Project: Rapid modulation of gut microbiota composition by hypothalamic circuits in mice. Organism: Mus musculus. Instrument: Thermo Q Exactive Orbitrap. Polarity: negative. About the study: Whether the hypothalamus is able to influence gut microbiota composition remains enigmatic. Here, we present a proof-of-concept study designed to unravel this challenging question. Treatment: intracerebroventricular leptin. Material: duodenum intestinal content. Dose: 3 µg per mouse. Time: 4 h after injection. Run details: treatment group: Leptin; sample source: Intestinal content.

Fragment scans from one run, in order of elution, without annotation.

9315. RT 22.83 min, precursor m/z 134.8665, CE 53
Peak m/z | Height
----- | -----
65.0146 | 46
66.0098 | 14
73.0761 | 7
89.0251 | 18
91.9924 | 15
92.0263 | 100
134.8667 | 72

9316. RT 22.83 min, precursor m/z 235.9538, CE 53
Peak m/z | Height
----- | -----
53.9269 | 5
61.9883 | 100
66.0995 | 5
85.0686 | 6
91.9881 | 8
91.9932 | 11
140.8374 | 6
170.8794 | 6

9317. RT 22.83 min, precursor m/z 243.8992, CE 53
Peak m/z | Height
----- | -----
61.9883 | 100
62.0415 | 9
71.1556 | 9
84.5940 | 11
110.5899 | 9
126.7045 | 9
149.9775 | 9
191.5561 | 10

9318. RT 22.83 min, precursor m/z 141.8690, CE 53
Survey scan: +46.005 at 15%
Peak m/z | Height
----- | -----
65.6557 | 55
91.9908 | 100
121.0155 | 64
130.2538 | 62
137.4872 | 63

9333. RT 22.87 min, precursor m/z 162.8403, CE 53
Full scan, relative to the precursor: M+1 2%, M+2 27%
Peak m/z | Height
----- | -----
57.8223 | 3
61.9883 | 14
84.7398 | 3
93.2334 | 3
146.1615 | 4
162.8405 | 100

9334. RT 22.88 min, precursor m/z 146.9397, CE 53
Peak m/z | Height
----- | -----
61.9883 | 100

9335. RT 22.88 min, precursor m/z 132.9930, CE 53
Peak m/z | Height
----- | -----
68.9958 | 100
80.0525 | 19
119.9160 | 22

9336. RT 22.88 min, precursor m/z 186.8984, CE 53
Peak m/z | Height
----- | -----
61.9884 | 100
87.1230 | 6
122.1625 | 7
122.8956 | 46

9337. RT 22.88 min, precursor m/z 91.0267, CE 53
Peak m/z | Height
----- | -----
61.7866 | 95
65.6830 | 96
67.8477 | 100

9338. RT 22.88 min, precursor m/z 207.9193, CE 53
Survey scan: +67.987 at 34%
Peak m/z | Height
----- | -----
50.7591 | 9
61.9883 | 100
63.7898 | 10
65.7846 | 11
91.9905 | 25
92.3616 | 10
120.9733 | 13

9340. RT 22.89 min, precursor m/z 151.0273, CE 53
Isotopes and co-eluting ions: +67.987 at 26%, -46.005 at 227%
Peak m/z | Height
----- | -----
66.9140 | 32
71.9788 | 36
82.9237 | 47
91.9891 | 44
102.8747 | 36
104.0080 | 43
108.0216 | 100
111.9770 | 43
131.0166 | 39
147.8932 | 39
151.0275 | 90

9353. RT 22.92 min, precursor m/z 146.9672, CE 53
Peak m/z | Height
----- | -----
61.9884 | 100

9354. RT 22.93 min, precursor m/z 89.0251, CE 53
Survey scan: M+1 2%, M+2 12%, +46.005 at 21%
Peak m/z | Height
----- | -----
59.4504 | 2
67.7663 | 2
73.3900 | 2
74.2427 | 2
79.1643 | 3
83.4575 | 2
89.0251 | 100

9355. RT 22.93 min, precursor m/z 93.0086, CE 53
Peak m/z | Height
----- | -----
52.4529 | 68
78.3747 | 85
87.9760 | 100

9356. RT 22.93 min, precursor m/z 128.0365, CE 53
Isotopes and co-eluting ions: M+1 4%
Peak m/z | Height
----- | -----
50.7809 | 11
53.1590 | 12
56.6422 | 11
61.2137 | 10
62.4286 | 11
91.9918 | 27
125.8114 | 14
128.0369 | 100

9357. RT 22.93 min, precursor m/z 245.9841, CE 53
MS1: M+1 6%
Peak m/z | Height
----- | -----
61.9883 | 100

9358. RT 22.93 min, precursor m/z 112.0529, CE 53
Peak m/z | Height
----- | -----
55.9774 | 6
68.9962 | 6
91.9906 | 11
94.8949 | 6
112.0532 | 100

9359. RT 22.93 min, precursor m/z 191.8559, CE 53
Peak m/z | Height
----- | -----
61.9883 | 100
145.8635 | 46
163.8740 | 28
163.9161 | 5

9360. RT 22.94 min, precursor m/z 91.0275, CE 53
Peak m/z | Height
----- | -----
60.0786 | 91
89.2503 | 100

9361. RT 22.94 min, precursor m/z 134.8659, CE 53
Peak m/z | Height
----- | -----
65.0145 | 38
66.0099 | 21
89.0251 | 22
91.9930 | 10
92.0262 | 100
134.8669 | 71

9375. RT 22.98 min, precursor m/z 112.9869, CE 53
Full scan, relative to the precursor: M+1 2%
Peak m/z | Height
----- | -----
68.9958 | 100

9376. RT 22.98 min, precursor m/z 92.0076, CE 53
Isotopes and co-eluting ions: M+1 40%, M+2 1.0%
Peak m/z | Height
----- | -----
54.2015 | 88
54.3347 | 88
75.0267 | 88
75.7889 | 100
84.5686 | 98

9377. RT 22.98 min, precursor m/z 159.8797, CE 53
Peak m/z | Height
----- | -----
61.9883 | 100
68.0540 | 11
91.9923 | 18
94.9546 | 13
119.0023 | 12
128.1451 | 11
141.8692 | 80
146.8464 | 13
159.8797 | 72

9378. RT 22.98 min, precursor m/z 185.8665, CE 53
Peak m/z | Height
----- | -----
57.9755 | 15
61.9883 | 100
67.0321 | 14
139.8744 | 66
157.8845 | 44

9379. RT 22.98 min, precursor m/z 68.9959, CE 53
Peak m/z | Height
----- | -----
50.7049 | 84
51.6555 | 86
53.7474 | 98
57.0799 | 83
59.0462 | 100
59.9964 | 98

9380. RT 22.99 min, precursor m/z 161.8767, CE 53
Peak m/z | Height
----- | -----
61.9887 | 21
91.9919 | 25
106.8624 | 21
143.8667 | 100
161.8764 | 48

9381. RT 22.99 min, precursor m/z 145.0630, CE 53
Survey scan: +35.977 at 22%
Peak m/z | Height
----- | -----
60.5295 | 73
91.9921 | 100
128.2169 | 85

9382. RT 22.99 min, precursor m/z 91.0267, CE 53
Peak m/z | Height
----- | -----
59.9374 | 90
82.8653 | 100

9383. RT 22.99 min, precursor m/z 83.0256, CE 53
Peak m/z | Height
----- | -----
56.8275 | 19
68.1299 | 24
76.0253 | 21
83.0258 | 100

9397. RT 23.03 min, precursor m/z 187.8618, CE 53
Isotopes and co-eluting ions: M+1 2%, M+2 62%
Peak m/z | Height
----- | -----
61.9883 | 100
141.8694 | 66
159.8800 | 45
187.8622 | 6
